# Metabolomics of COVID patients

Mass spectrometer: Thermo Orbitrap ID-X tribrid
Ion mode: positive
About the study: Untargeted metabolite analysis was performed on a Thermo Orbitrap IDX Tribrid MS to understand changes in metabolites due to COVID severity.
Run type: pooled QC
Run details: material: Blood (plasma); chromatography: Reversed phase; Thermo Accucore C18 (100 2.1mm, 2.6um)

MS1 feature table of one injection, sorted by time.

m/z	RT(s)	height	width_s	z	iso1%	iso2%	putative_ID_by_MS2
84.9599	198	7.4e6	11	-	-	-
166.0864	199	7.3e6	5	-	-	-
100.0759	200	2.0e7	3	-	-	-
84.9600	200	7.0e6	3	-	-	-
232.1545	200	1.5e7	6	1	11	-	CAR 4:0, C11H21NO4 [M+H]+
328.1392	201	4.2e6	7	1	15	1
84.9599	202	7.8e6	12	-	-	-
100.0759	203	5.6e7	3	-	-	-
100.0759	205	1.8e8	2	-	-	-
101.0791	206	1.2e7	7	1	2	-
122.0578	206	4.5e6	4	1	5	-
100.0759	207	2.1e8	2	1	0	-
100.0759	209	1.7e8	3	-	-	-
100.0760	211	8.8e7	3	-	-	-
100.0759	212	7.5e7	3	-	-	-
84.9599	212	6.2e6	4	-	-	-
240.1020	212	2.2e6	4	1	14	-
315.0800	215	3.8e6	6	1	11	-	EDTA, C10H16N2O8 [M+Na]+
100.0759	215	3.4e7	2	-	-	-
172.0717	215	8.8e6	2	-	-	-
100.0759	216	3.3e7	8	-	-	-
84.9599	216	5.6e6	4	-	-	-
196.0968	217	2.7e6	4	1	9	-	Tyrosine methyl ester, C10H13NO3 [M+H]+
172.0717	218	6.6e7	4	1	6	-
128.0456	218	3.0e6	4	1	4	-
170.1176	219	2.4e6	5	1	11	-	C9H16NO2+
84.9599	220	7.5e6	6	-	-	-
271.0749	221	7.9e6	4	1	10	4
116.9861	224	2.2e6	9	-	-	-
177.0871	225	1.7e7	43	-	-	-	C6H13N2O4+
84.9599	225	8.1e6	6	1	1	-
84.9600	226	8.0e6	3	1	1	-
116.9860	226	2.2e6	10	-	-	-
220.1180	227	2.6e6	4	1	8	-
481.1321	229	5.4e6	5	1	19	9	C19H25N6O5S2+
241.0698	230	9.5e7	5	2	21	-
217.1048	230	1.2e7	5	1	8	1
100.0759	230	9.9e6	3	-	-	-
242.0676	230	8.6e6	5	2	20	-
84.9599	230	7.6e6	6	-	-	-
195.1227	230	5.7e6	5	1	7	-
100.0759	231	8.0e6	3	-	-	-
231.0840	231	3.4e6	5	1	7	-
203.0228	233	6.1e6	5	1	5	-
219.1340	235	5.4e6	5	1	9	-	C9H19N2O4+
84.9599	236	7.5e6	5	-	-	-
173.0922	236	3.9e6	6	1	7	-
116.9861	238	2.1e6	4	-	-	-
152.0706	239	6.1e7	3	1	0	-	C8H9NO2 [M+H]+
84.9599	239	7.6e6	3	-	-	-
153.0739	239	5.5e6	5	1	3	-
152.0706	240	5.3e7	3	1	0	-
116.9861	243	2.4e6	2	-	-	-
84.9599	244	8.3e6	10	-	-	-
241.0698	244	5.5e6	5	2	19	-
182.0812	248	2.9e6	5	1	8	-
84.9599	248	8.1e6	3	-	-	-
189.0870	249	5.3e6	106	-	-	-	C7H13N2O4+
100.0759	249	3.9e6	5	-	-	-
187.0714	249	3.5e6	35	-	-	-	C7H11N2O4+
84.9599	250	8.8e6	4	-	-	-
116.9861	250	2.8e6	7	1	3	-
100.0759	251	3.3e6	7	-	-	-
172.1333	254	7.6e7	2	-	-	-	gabapentin, C9H17NO2 [M+H]+
172.1333	256	1.3e8	5	1	10	-
84.9600	256	8.2e6	7	-	-	-
185.1285	257	9.9e6	6	1	8	-	C9H17N2O2+
154.1227	257	9.0e6	5	1	9	-
356.2544	257	5.7e6	4	1	20	-
100.0759	258	2.4e6	9	-	-	-
181.0721	258	9.6e6	4	1	7	-
189.0740	259	7.9e6	2	-	-	-
188.0706	262	2.8e8	5	1	12	1
205.0973	262	2.6e8	5	1	12	-	Tryptophan, C11H12N2O2 [M+H]+
146.0601	262	7.0e6	5	1	8	-
159.0917	262	4.8e6	5	1	10	-
144.0809	262	2.8e6	4	1	9	-
132.0809	262	2.2e6	5	1	14	-	C9H10N+
118.0653	263	2.4e6	5	-	-	-
170.1177	264	1.1e7	5	1	9	-
84.9599	266	7.9e6	6	-	-	-
116.9861	266	2.6e6	9	-	-	-
126.0915	266	9.5e6	2	-	-	-
189.0869	266	4.8e6	12	-	-	-
154.0863	269	1.7e7	3	1	7	-	C8H12NO2+
102.0552	269	2.2e6	10	-	-	-
126.0915	270	7.7e7	3	1	0	-
193.0948	270	1.9e7	5	1	8	-
171.1130	270	1.1e7	5	1	6	-
255.0653	270	5.6e6	6	1	8	-
127.0948	270	5.5e6	4	1	3	-
190.0863	270	3.0e6	3	2	23	-
120.0809	270	2.2e6	3	1	13	-	C8H10N+
180.1020	270	7.0e6	6	1	11	3
126.0915	271	6.4e7	3	-	-	-
246.1701	272	9.8e6	6	1	11	-
177.0870	273	2.2e7	357	-	-	-	C6H13N2O4+
84.9600	274	8.8e6	5	1	1	-
116.9861	274	2.7e6	3	-	-	-
84.9599	277	9.2e6	5	-	-	-
116.9861	277	2.9e6	3	-	-	-
102.0552	279	2.3e6	9	-	-	-
261.1309	280	1.1e7	5	1	8	-
114.0915	280	1.0e7	2	-	-	-
239.1490	280	7.6e6	5	1	10	2
440.2278	280	4.2e6	5	1	22	3	C22H34NO8+
275.1104	282	8.6e6	5	1	10	1
253.1283	282	3.1e6	5	1	11	-
114.0915	283	3.0e7	6	1	6	-	C6H12NO+
284.1858	283	2.4e6	5	1	18	-
132.0445	284	2.4e6	3	1	11	17
116.9860	285	3.0e6	4	-	-	-
261.1445	288	4.9e6	4	1	12	-
84.9600	289	8.8e6	3	-	-	-
440.2277	289	6.3e6	5	1	22	3
102.0551	289	2.2e6	7	-	-	-
247.1441	292	2.5e7	5	1	15	1
188.0706	292	2.8e6	6	1	13	-
84.9599	293	9.1e6	6	-	-	-
181.0720	297	1.4e7	4	1	7	-
102.0551	297	2.3e6	12	-	-	-
187.0714	299	5.0e6	42	-	-	-	C7H11N2O4+
116.9860	299	3.1e6	3	1	2	-
280.1545	303	4.2e6	5	1	13	-
268.1544	304	5.3e7	5	1	14	1
84.9599	304	9.3e6	16	-	-	-
102.0551	305	2.1e6	9	-	-	-
217.0972	308	2.1e6	5	1	18	-
293.0981	309	1.8e8	48	-	-	-	EDTA, C10H16N2O8 [M+H]+
116.9860	311	3.7e6	18	-	-	-
84.9599	311	9.3e6	3	-	-	-
235.1804	311	3.5e6	7	1	19	-
102.0551	312	2.2e6	3	-	-	-
84.9599	313	8.9e6	3	-	-	-
291.1456	315	2.0e7	5	1	14	1
160.0605	316	2.1e6	11	-	-	-
293.0981	317	1.9e8	20	1	11	-	EDTA, C10H16N2O8 [M+H]+
105.0337	317	8.4e6	4	1	6	-
180.0655	317	6.3e6	6	1	10	-
102.0551	321	2.3e6	13	-	-	-
305.1572	321	9.6e6	4	1	11	1
283.1754	321	5.6e6	4	1	12	-
300.2018	321	3.7e6	4	1	12	-	C12H26O7 [M+NH4]+
84.9600	322	9.0e6	2	-	-	-
116.9860	322	3.6e6	6	-	-	-
295.1289	323	2.1e6	5	1	16	-
319.1364	324	6.4e6	5	1	13	2
314.1811	324	2.5e6	5	1	15	-
297.1544	324	2.4e6	5	1	13	-
232.1082	325	2.8e6	7	-	-	-
295.1024	325	2.6e6	141	-	-	-
196.0580	326	4.5e6	3	1	8	-
128.0707	326	1.0e7	4	1	5	-	C6H10NO2+
174.0761	326	2.9e6	4	1	9	-
114.0551	326	2.5e6	4	-	-	-
160.0605	326	2.4e6	7	-	-	-	C6H10NO4+
318.1912	327	3.9e6	4	1	14	-
102.0551	329	2.2e6	6	-	-	-
265.1184	330	3.5e7	6	1	14	1	C13H16N2O4 [M+H]+
287.1005	330	2.4e6	6	1	16	-	C13H16N2O4 [M+Na]+
189.0870	331	7.5e6	114	-	-	-	C7H13N2O4+
116.9861	331	3.0e6	2	1	4	-
130.0500	331	2.2e6	7	-	-	-
246.1238	334	9.1e6	5	1	13	-
84.9600	334	8.2e6	6	-	-	-
293.0981	334	1.9e8	73	-	-	-	EDTA, C10H16N2O8 [M+H]+
328.1604	334	2.1e6	5	1	16	-
243.1204	335	2.5e7	5	1	10	1
333.1158	335	5.2e6	5	1	15	-
84.9599	336	9.4e6	4	-	-	-
116.9861	340	3.8e6	11	-	-	-
84.9599	340	9.5e6	4	-	-	-
212.1183	340	5.8e6	6	1	14	-
172.0969	340	2.8e6	5	1	8	-
126.0914	340	2.6e6	4	1	7	-	C7H12NO+
84.9599	348	9.8e6	9	-	-	-
243.1339	353	2.2e6	6	1	11	5
84.9599	355	1.0e7	7	-	-	-
327.2015	357	5.3e6	5	1	17	2
349.1832	357	1.1e7	5	1	15	2
344.2278	357	7.6e6	5	1	15	2
84.9599	359	1.1e7	9	-	-	-
160.0604	359	2.2e6	3	-	-	-	C6H10NO4+
358.2071	360	3.4e6	5	1	14	-
363.1625	361	5.3e6	5	1	14	2
195.0877	364	1.4e7	5	1	7	-
116.9861	366	4.2e6	27	-	-	-
264.1959	366	8.1e6	5	1	14	1	Desvenlafaxine, C16H25NO2 [M+H]+
84.9600	367	1.1e7	7	-	-	-
377.1418	371	5.7e6	6	1	15	2
372.1863	371	3.5e6	6	1	14	2
260.1857	373	8.9e6	6	1	13	-
84.9599	377	1.1e7	9	-	-	-
84.9599	379	1.1e7	9	-	-	-
116.9861	380	4.7e6	15	-	-	-
254.0595	384	8.8e7	5	1	11	4	C10H12N3O3S+
189.0870	385	6.1e6	121	-	-	-	C7H13N2O4+
393.2095	388	8.1e6	4	1	17	3
388.2541	388	6.7e6	5	1	15	2
371.2275	388	3.8e6	4	1	17	-
407.1887	392	3.9e6	5	1	19	3
402.2333	392	2.9e6	5	1	17	-
268.1908	392	2.5e6	6	1	15	-
84.9599	393	1.1e7	9	-	-	-
290.1390	393	6.0e6	6	1	15	-
84.9599	396	1.1e7	6	-	-	-
182.1903	400	1.6e7	6	1	12	1	C12H24N+
421.1679	404	3.2e6	6	1	17	2
293.0981	405	1.2e8	65	-	-	-
84.9599	406	1.1e7	3	-	-	-
304.2119	412	5.1e6	6	1	14	-
331.0925	412	4.9e6	7	1	17	2
84.9599	413	1.2e7	4	-	-	-
84.9600	414	1.1e7	3	-	-	-
84.9599	415	1.2e7	2	-	-	-
437.2355	415	3.5e6	6	1	21	2
432.2802	415	3.4e6	5	1	20	3
84.9599	419	1.2e7	10	-	-	-
358.2012	425	2.2e6	5	1	21	-
84.9599	427	1.3e7	7	-	-	-
84.9599	432	1.2e7	2	-	-	-
187.0714	435	2.9e6	83	-	-	-	C7H11N2O4+
84.9599	436	1.2e7	5	-	-	-
84.9599	440	1.2e7	3	-	-	-
307.1115	441	6.1e6	5	1	13	1
84.9599	444	1.3e7	3	-	-	-
116.9861	446	5.7e6	3	-	-	-
116.9861	448	5.9e6	3	-	-	-
84.9599	450	1.3e7	10	-	-	-
84.9600	456	1.2e7	4	-	-	-
84.9599	459	1.2e7	4	-	-	-
84.9600	461	1.2e7	2	-	-	-
116.9862	461	5.1e6	4	-	-	-
84.9599	464	1.3e7	6	-	-	-
116.9861	464	6.4e6	6	-	-	-
84.9600	467	1.2e7	3	-	-	-
116.9861	468	6.2e6	12	-	-	-
296.0701	470	1.5e7	5	1	11	4
286.2015	471	2.0e7	9	1	14	-	CAR 8:1, C15H27NO4 [M+H]+
84.9599	472	1.3e7	7	-	-	-
346.0093	475	7.0e6	321	-	-	-
235.0925	476	1.2e8	372	1	9	-
206.9966	476	3.4e6	6	1	9	-
193.0172	476	2.7e6	6	1	7	-
84.9600	477	1.0e7	2	-	-	-
375.2614	478	2.4e6	6	2	41	-
185.0822	480	3.4e6	6	1	9	-
116.9861	480	6.4e6	2	-	-	-
347.0873	481	3.8e6	10	1	15	-	C16H15N2O7+
278.2116	481	4.2e6	6	1	17	2
116.9861	486	6.6e6	7	-	-	-
84.9599	487	1.4e7	9	-	-	-
84.9599	488	1.3e7	3	-	-	-
116.9861	489	6.6e6	4	-	-	-
84.9599	489	1.4e7	6	-	-	-
116.9861	495	7.2e6	12	-	-	-
84.9600	499	1.4e7	5	-	-	-
84.9600	501	1.3e7	3	-	-	-
189.0870	504	4.4e6	90	-	-	-	C7H13N2O4+
84.9600	506	1.3e7	2	-	-	-
84.9600	509	1.4e7	5	-	-	-
116.9861	510	6.9e6	3	-	-	-
84.9600	513	1.4e7	2	-	-	-
84.9600	514	1.3e7	2	-	-	-
239.0915	514	3.9e6	5	1	13	-
171.1494	514	7.1e6	6	1	7	-	C9H19N2O+
84.9600	515	1.3e7	2	-	-	-
84.9600	516	1.1e7	2	-	-	-
84.9599	517	1.4e7	3	-	-	-
425.1871	519	2.9e7	6	1	19	32
84.9600	519	1.4e7	3	-	-	-
84.9599	520	1.4e7	2	-	-	-
84.9600	521	1.4e7	2	-	-	-
116.9861	521	7.8e6	15	-	-	-
310.2014	525	2.1e6	7	-	-	-	CAR 10:3, C17H27NO4 [M+H]+
84.9599	526	1.5e7	7	-	-	-
116.9861	527	7.6e6	4	-	-	-
84.9599	529	1.4e7	2	1	1	1
116.9861	532	7.4e6	3	-	-	-
84.9599	533	1.4e7	2	-	-	-
116.9861	535	7.9e6	5	-	-	-
84.9599	536	1.5e7	6	-	-	-
116.9862	536	6.8e6	3	-	-	-
84.9600	538	1.4e7	2	-	-	-
84.9599	541	1.5e7	3	-	-	-
241.2037	541	6.2e6	6	2	28	-
84.9600	543	1.4e7	2	-	-	-
116.9862	543	7.1e6	5	-	-	-
84.9599	545	1.4e7	5	-	-	-
116.9861	546	8.0e6	6	-	-	-
84.9600	548	1.4e7	2	-	-	-
310.2014	551	3.5e6	7	1	15	1	C17H28NO4+
84.9600	552	1.4e7	3	-	-	-
84.9599	554	1.4e7	4	-	-	-
116.9861	554	7.8e6	6	-	-	-
288.2172	554	1.8e7	6	1	15	1
134.9588	555	2.2e6	6	-	-	-
84.9600	558	1.4e7	4	-	-	-
84.9599	560	1.5e7	6	-	-	-
134.9588	562	2.7e6	9	-	-	-
84.9599	562	1.4e7	2	-	-	-
310.2014	562	2.2e6	6	1	19	-	CAR 10:3, C17H27NO4 [M+H]+
84.9599	564	1.4e7	4	-	-	-
84.9599	568	1.5e7	5	-	-	-
116.9861	568	8.4e6	20	-	-	-
134.9588	571	3.3e6	9	-	-	-
84.9600	572	1.4e7	2	-	-	-
116.9861	572	7.8e6	2	1	2	-
84.9599	573	1.4e7	5	-	-	-
84.9599	578	1.4e7	2	-	-	-
134.9588	580	4.2e6	10	1	2	-
84.9599	582	1.4e7	3	-	-	-
116.9861	582	8.1e6	10	-	-	-
332.2433	582	2.7e6	5	1	18	-	CAR 10:0;O, C17H33NO5 [M+H]+
134.9588	583	3.8e6	8	-	-	-
84.9600	584	1.2e7	4	-	-	-
84.9599	585	1.2e7	4	-	-	-
116.9861	585	6.6e6	6	-	-	-
321.1333	589	1.2e7	5	1	18	1
303.1228	589	3.3e6	5	1	18	-
335.1490	589	2.8e6	5	1	18	-	C18H22O6 [M+H]+
316.2482	606	3.7e6	4	1	19	1	CAR 10:0, C17H33NO4 [M+H]+
200.2373	610	3.0e6	4	1	12	-
342.2637	610	2.4e6	5	1	18	-
288.2898	612	6.3e7	5	1	18	1
244.2634	612	1.4e7	4	1	16	1
286.2743	612	3.0e6	4	1	18	12
304.2847	613	1.2e7	4	1	17	1	C17H38NO3+
226.1802	613	4.6e6	4	1	13	-	C13H24NO2+
244.1907	613	3.1e6	4	1	12	-
228.1958	614	8.2e6	4	1	11	-
344.2793	614	3.5e6	4	1	17	-
412.3209	615	2.8e7	4	1	27	3
377.1568	616	2.1e6	4	1	21	-
316.3210	616	2.2e7	4	1	20	1
370.2949	616	4.2e6	4	1	19	2
272.2949	617	4.2e6	4	1	16	-
332.3311	618	2.6e6	4	1	24	-
332.3160	618	2.4e6	4	1	18	-
101.0085	622	2.4e6	6	1	3	-
299.1830	622	5.0e6	4	1	14	-
415.2113	623	1.2e7	5	1	26	3
437.1932	623	1.1e7	9	1	27	4
149.0961	623	1.0e7	5	1	10	-
474.2847	623	3.0e6	5	1	28	6
432.2378	623	2.1e6	4	1	24	-
387.1929	624	4.8e6	5	1	21	-
466.3161	627	5.7e6	4	1	28	4
277.1799	629	2.8e6	3	1	18	-
281.1724	629	2.6e6	5	1	14	-
235.1692	629	2.4e6	4	1	20	-
219.2108	631	7.7e6	4	1	13	-
277.2140	631	7.1e6	4	1	15	-
237.2213	631	2.2e6	4	1	19	-
343.2954	631	2.8e6	4	1	17	-
450.3212	633	4.6e6	5	1	30	4
432.3107	633	2.2e6	5	1	23	-	Glycoursodeoxycholic acid, C26H43NO5 [M+H-H2O]+
301.1412	634	6.8e6	4	1	17	-
149.0233	634	4.2e6	5	1	8	-
279.1592	634	2.3e6	5	1	17	-
395.2767	637	2.6e6	6	1	22	-
116.9860	638	2.2e6	6	-	-	-
134.9587	641	4.1e6	19	-	-	-
512.3346	641	3.0e6	5	1	28	4
189.0869	645	5.4e6	91	1	8	-	C7H13N2O4+
463.3027	645	6.4e6	4	1	29	4	C25H44NaO6+
507.3290	645	5.4e6	5	1	30	4	C27H48NaO7+
551.3553	645	3.3e6	5	1	33	6	C29H52NaO8+
375.2504	645	2.2e6	4	1	20	-
419.2765	646	7.1e6	4	1	23	3
235.0925	646	8.3e6	94	-	-	-
134.9587	652	4.6e6	28	-	-	-
133.0347	653	4.9e6	29	-	-	-
337.2351	654	4.6e6	4	1	15	-
315.2531	654	2.9e6	4	1	18	-
226.0976	654	2.3e6	4	1	16	-
101.0085	654	8.2e6	32	-	-	-
84.9599	658	1.3e7	2	-	-	-
84.9599	659	1.5e7	14	-	-	-
313.2738	662	8.1e6	5	1	20	3
353.2661	662	6.5e7	5	1	21	2
331.2843	662	1.1e7	5	1	19	2
415.2365	662	6.3e6	5	1	20	-
87.0806	662	5.9e6	64	-	-	-
350.2577	662	2.9e6	4	2	38	-
399.2590	662	2.4e6	5	1	26	13
84.9599	666	1.9e7	7	-	-	-
116.9860	666	1.4e7	17	-	-	-
319.1946	667	3.1e6	5	1	19	-
116.9860	669	1.5e7	4	-	-	-
84.9600	670	2.3e7	3	-	-	-
101.0086	670	6.8e6	4	-	-	-
84.9599	672	2.4e7	3	-	-	-
101.0085	672	7.2e6	17	-	-	-
84.9599	674	2.6e7	3	-	-	-
116.9860	676	1.8e7	12	1	2	1
279.6471	676	2.9e6	6	2	33	-
468.3083	677	5.1e6	6	1	23	4	LPC 14:0, C22H46NO7P [M+H]+
520.3397	677	5.0e6	6	-	-	-	LPC 18:2, C26H50NO7P [M+H]+
101.0085	677	6.2e6	4	-	-	-
